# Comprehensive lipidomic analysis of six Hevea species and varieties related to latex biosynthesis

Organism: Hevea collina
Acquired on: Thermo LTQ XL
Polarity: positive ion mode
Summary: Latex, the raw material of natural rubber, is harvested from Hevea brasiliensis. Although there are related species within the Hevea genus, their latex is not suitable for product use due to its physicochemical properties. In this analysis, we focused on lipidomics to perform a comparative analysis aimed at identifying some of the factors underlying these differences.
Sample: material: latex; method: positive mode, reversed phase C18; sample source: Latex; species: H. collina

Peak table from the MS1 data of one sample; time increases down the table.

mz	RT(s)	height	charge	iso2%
341.1	647	6.1e3	-	-
331.2	647	3.2e3	-	-
1286.6	650	5.8e3	1	-
790.4	650	4.1e3	-	-
762.3	650	3.7e3	-	-
1263.5	650	3.6e3	-	-
341.1	652	5.3e3	-	-
209.1	652	2.8e3	-	-
1010.5	653	9.1e3	-	-
1261.6	653	4.8e3	-	-
256.3	657	7.6e3	-	-
791.4	659	2.9e3	-	-
331.2	659	2.8e3	-	-
621.2	659	2.8e3	-	-
431.1	659	2.0e3	-	-
531.3	660	2.8e3	-	-
702.5	661	4.9e3	-	-
1181.1	661	2.4e3	-	-
223.1	663	5.7e3	-	-
574.6	663	4.8e3	-	-
675.4	663	3.6e3	-	-
356.1	663	2.3e3	-	-
519.2	663	2.2e3	-	-
297.1	663	2.2e3	-	-
341.1	664	6.8e3	-	-
219.2	668	3.0e3	-	-
209.1	669	2.6e3	-	-
416.0	669	2.3e3	-	-
453.3	673	9.7e3	-	-
281.0	679	4.6e3	-	-
497.2	679	4.6e3	-	-
1508.7	679	4.0e3	-	-
353.2	679	3.2e3	-	-
297.1	681	2.5e3	-	-
1506.7	682	8.0e3	1	-
223.1	687	6.4e3	-	-
745.3	687	3.6e3	-	-
523.3	692	6.3e3	-	-
225.0	692	2.3e3	-	-
265.3	694	6.1e3	-	-
445.1	694	2.4e3	-	-
219.2	694	2.3e3	-	-
501.4	696	2.3e3	-	-
359.0	700	6.2e3	-	-
281.1	700	3.5e3	-	-
297.1	700	2.2e3	-	-
621.2	704	2.6e3	-	-
532.4	704	1.8e3	-	-
341.1	705	5.8e3	-	-
209.1	705	2.7e3	-	-
331.2	707	4.1e3	-	-
249.1	707	2.8e3	-	-
416.0	707	1.9e3	-	-
311.3	710	7.2e3	-	-
328.3	710	4.6e3	-	-
225.0	713	2.3e3	-	-
506.5	713	2.2e3	-	-
401.1	715	3.0e3	-	-
221.1	715	4.2e3	-	-
310.3	715	2.6e3	-	-
427.1	716	2.1e3	-	-
415.1	717	5.3e3	-	-
341.1	718	5.9e3	-	-
519.2	718	2.5e3	-	-
203.1	718	2.2e3	-	-
1129.9	719	5.7e3	-	-
532.4	719	3.7e3	-	-
745.3	720	3.5e3	-	-
487.3	720	3.5e3	-	-
687.2	720	2.9e3	-	-
349.2	720	2.7e3	-	-
297.1	722	2.4e3	-	-
429.1	722	5.7e3	-	-
554.6	724	4.5e3	-	-
519.2	725	2.4e3	-	-
371.1	727	6.4e3	-	-
283.3	727	3.8e3	-	-
1163.7	727	3.1e3	-	-
772.5	728	4.3e3	-	-
341.1	729	5.9e3	-	-
430.1	729	2.5e3	-	-
794.5	730	3.8e3	-	-
791.3	730	2.5e3	-	-
554.6	731	3.1e3	-	-
356.1	731	2.3e3	-	-
358.1	731	3.0e3	-	-
219.2	731	2.8e3	-	-
281.1	732	3.5e3	-	-
205.1	732	1.4e3	-	-
731.3	735	1.8e3	-	-
341.1	735	5.9e3	-	-
503.1	735	5.3e3	-	-
745.3	735	3.2e3	-	-
512.4	735	2.7e3	-	-
219.2	735	2.5e3	-	-
225.0	735	2.3e3	-	-
731.4	737	5.0e3	-	-
792.2	737	1.9e3	-	-
299.1	738	6.6e3	-	-
297.1	738	3.3e3	-	-
1129.9	738	5.0e3	-	-
687.2	738	2.5e3	-	-
581.6	738	2.5e3	-	-
753.4	740	7.4e3	1	-
1006.8	740	3.6e3	1	-
775.4	740	3.2e3	-	-
368.4	742	4.1e3	-	-
762.3	742	3.0e3	-	-
776.5	742	2.8e3	-	-
485.4	743	3.6e3	-	-
519.2	743	2.7e3	-	-
790.4	744	2.5e3	-	-
249.1	744	2.2e3	-	-
401.1	744	3.1e3	-	-
580.6	745	4.8e3	-	-
445.4	748	2.6e3	-	-
583.2	748	1.8e3	-	-
356.0	750	2.8e3	-	-
1146.6	751	2.5e3	-	-
504.1	751	2.3e3	-	-
1135.0	752	5.7e3	1	-
219.2	752	3.3e3	-	-
429.1	753	6.4e3	-	-
299.1	753	5.8e3	-	-
737.2	753	2.9e3	-	-
489.1	753	2.1e3	-	-
225.0	753	3.6e3	-	-
1134.5	753	2.7e3	1	-
297.1	754	3.2e3	-	-
445.1	756	4.0e3	-	-
519.2	756	2.9e3	-	-
203.2	756	2.2e3	-	-
331.2	762	2.1e3	-	-
221.1	763	3.6e3	-	-
209.1	763	3.0e3	-	-
340.3	763	2.6e3	-	-
341.1	764	6.2e3	-	-
359.0	764	6.0e3	-	-
584.5	765	1.0e4	1	-
519.2	765	3.1e3	-	-
1259.1	768	3.8e3	-	-
310.3	770	5.5e3	-	-
534.6	770	3.6e3	-	-
687.2	770	3.5e3	-	-
596.2	780	2.5e3	-	-
1260.1	780	2.0e3	-	-
489.3	783	8.2e3	-	-
745.3	783	3.4e3	-	-
751.6	785	8.7e3	-	-
865.2	785	4.5e3	-	-
582.6	785	3.8e3	-	-
716.5	790	5.0e3	-	-
401.1	792	3.6e3	-	-
866.2	792	3.0e3	-	-
227.1	792	2.2e3	-	-
693.5	794	4.9e3	-	-
560.6	794	3.2e3	-	-
744.4	796	5.8e3	-	-
483.4	796	3.3e3	-	-
688.5	798	3.0e3	-	-
565.3	798	2.7e3	-	-
311.3	798	2.2e3	-	-
341.1	800	5.8e3	-	-
1146.6	800	2.8e3	-	-
519.2	800	2.5e3	-	-
219.2	802	3.4e3	-	-
297.1	802	3.2e3	-	-
698.2	805	5.7e3	-	-
532.4	805	4.1e3	-	-
341.1	809	6.0e3	-	-
638.4	809	3.8e3	-	-
504.1	809	2.4e3	-	-
209.1	813	9.7e3	-	-
393.3	819	6.6e3	-	-
519.2	819	3.1e3	-	-
1129.9	820	5.5e3	-	-
978.7	822	9.1e3	1	-
950.6	822	7.4e3	-	-
371.1	826	8.7e3	-	-
341.1	826	6.4e3	-	-
971.5	826	2.4e3	-	-
223.1	829	7.6e3	-	-
297.1	829	3.8e3	-	-
677.5	829	2.1e3	-	-
946.7	829	1.9e3	-	-
359.0	831	4.7e3	-	-
356.1	831	2.3e3	-	-
697.2	832	9.0e3	-	-
487.3	832	2.3e3	-	-
299.1	832	6.1e3	-	-
209.1	832	4.0e3	-	-
415.0	835	6.6e3	-	-
802.5	835	5.2e3	1	-
737.2	835	3.8e3	-	-
562.6	835	3.4e3	-	-
762.4	835	3.1e3	-	-
781.5	835	2.3e3	-	-
1021.8	836	3.8e3	-	-
1020.8	836	3.5e3	-	-
780.5	838	5.8e3	-	-
